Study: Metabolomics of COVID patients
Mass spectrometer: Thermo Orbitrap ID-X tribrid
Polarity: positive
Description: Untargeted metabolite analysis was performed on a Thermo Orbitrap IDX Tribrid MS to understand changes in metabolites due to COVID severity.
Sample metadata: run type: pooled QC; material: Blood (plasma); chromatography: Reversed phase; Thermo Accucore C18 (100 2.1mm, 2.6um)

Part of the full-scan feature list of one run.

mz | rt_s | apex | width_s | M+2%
169.0860 | 583 | 1.9e5 | 21 | -
127.9561 | 583 | 1.6e5 | 16 | -
336.2170 | 584 | 5.2e5 | 5 | -
173.9615 | 584 | 3.0e5 | 18 | -
230.2115 | 584 | 6.4e5 | 11 | -
137.0961 | 584 | 3.8e5 | 5 | -
257.0697 | 584 | 3.6e5 | 4 | -
360.2744 | 584 | 1.8e5 | 5 | -
243.0903 | 584 | 1.6e5 | 5 | -
155.1066 | 585 | 1.4e6 | 4 | -
195.0992 | 585 | 1.0e6 | 4 | -
95.0857 | 585 | 3.4e5 | 8 | -
109.1013 | 585 | 2.2e5 | 9 | -
135.0805 | 585 | 1.6e5 | 10 | -
116.9482 | 586 | 1.0e6 | 7 | -
272.2221 | 586 | 3.1e5 | 10 | -
304.2847 | 586 | 2.7e5 | 9 | -
235.0857 | 586 | 1.8e5 | 7 | -
498.1080 | 587 | 2.1e5 | 4 | 59
211.0964 | 587 | 1.6e5 | 6 | -
314.2327 | 588 | 5.0e5 | 4 | -
123.0805 | 588 | 4.1e5 | 40 | -
216.1595 | 588 | 2.1e5 | 4 | -
191.9721 | 588 | 2.0e5 | 20 | -
519.1473 | 588 | 1.4e6 | 5 | 5
198.1489 | 588 | 7.3e5 | 4 | -
132.0445 | 588 | 4.6e5 | 10 | -
535.1123 | 588 | 3.8e5 | 4 | -
238.1414 | 588 | 2.1e5 | 4 | -
207.0652 | 589 | 5.1e5 | 5 | -
302.2327 | 589 | 4.9e5 | 6 | -
514.1919 | 589 | 3.2e5 | 4 | -
205.9877 | 589 | 2.2e5 | 19 | -
332.2432 | 590 | 9.8e5 | 5 | -
200.1645 | 590 | 4.6e5 | 5 | -
130.9652 | 590 | 2.0e5 | 3 | -
310.2166 | 590 | 1.6e5 | 3 | -
255.1128 | 590 | 1.5e5 | 3 | -
132.9583 | 591 | 4.6e5 | 9 | -
118.9791 | 591 | 4.2e5 | 37 | -
169.0859 | 591 | 2.0e5 | 4 | -
320.2795 | 591 | 1.8e5 | 4 | -
214.2529 | 591 | 6.3e5 | 3 | -
314.2325 | 598 | 2.8e5 | 9 | 2
363.2163 | 604 | 1.7e5 | 4 | -
212.1645 | 605 | 3.5e5 | 4 | -
328.2481 | 606 | 3.2e5 | 4 | -
214.1801 | 606 | 4.8e5 | 3 | -
331.2049 | 606 | 1.9e5 | 4 | -
340.2480 | 607 | 2.4e5 | 5 | -
216.1958 | 608 | 5.4e5 | 4 | -
360.2743 | 609 | 1.7e5 | 4 | -
330.2639 | 609 | 1.9e5 | 5 | -
366.2635 | 609 | 1.6e5 | 5 | -
300.1991 | 610 | 2.4e5 | 4 | -
214.2529 | 611 | 1.9e6 | 4 | -
177.0546 | 611 | 4.6e5 | 4 | -
614.1810 | 611 | 1.8e5 | 6 | -
116.9860 | 611 | 8.6e5 | 5 | -
230.2478 | 611 | 6.3e5 | 4 | -
430.3159 | 611 | 2.4e5 | 3 | -
316.2846 | 612 | 2.5e5 | 5 | -
72.0722 | 612 | 1.6e5 | 5 | -
386.2898 | 612 | 5.4e5 | 4 | -
255.1590 | 612 | 5.1e5 | 4 | -
302.2149 | 613 | 9.6e5 | 4 | -
356.2793 | 613 | 5.1e5 | 5 | -
258.2063 | 613 | 3.0e5 | 3 | -
330.3003 | 613 | 2.6e5 | 4 | -
84.9599 | 614 | 1.4e6 | 7 | -
101.0085 | 614 | 8.8e5 | 5 | -
456.3317 | 614 | 5.0e5 | 4 | -
266.1726 | 614 | 3.2e5 | 4 | -
315.1338 | 614 | 2.2e5 | 5 | -
243.1954 | 614 | 5.3e5 | 4 | 83
211.1692 | 614 | 3.4e5 | 4 | -
193.1586 | 614 | 3.1e5 | 4 | -
242.2114 | 614 | 2.9e5 | 4 | -
175.1481 | 614 | 1.6e5 | 4 | -
302.3054 | 615 | 5.6e5 | 8 | -
282.2040 | 615 | 4.7e5 | 4 | -
263.0889 | 615 | 4.3e5 | 4 | -
279.0934 | 615 | 3.6e5 | 4 | -
250.1777 | 615 | 2.3e5 | 4 | -
298.2741 | 615 | 2.1e5 | 5 | -
113.0598 | 615 | 2.1e5 | 25 | -
457.1002 | 615 | 1.9e5 | 4 | -
323.1464 | 615 | 1.6e5 | 5 | -
181.0859 | 616 | 8.2e5 | 4 | -
319.1540 | 616 | 6.9e5 | 3 | -
376.2592 | 616 | 6.7e5 | 4 | -
372.2014 | 616 | 6.3e5 | 4 | -
255.1226 | 616 | 5.1e5 | 4 | -
388.3055 | 616 | 4.3e5 | 4 | -
358.2950 | 616 | 3.4e5 | 4 | -
223.0636 | 616 | 2.8e5 | 8 | -
337.1644 | 616 | 2.0e5 | 4 | -
304.2305 | 616 | 1.8e5 | 4 | -
439.1274 | 616 | 1.6e5 | 5 | -
242.2842 | 616 | 1.7e6 | 4 | -
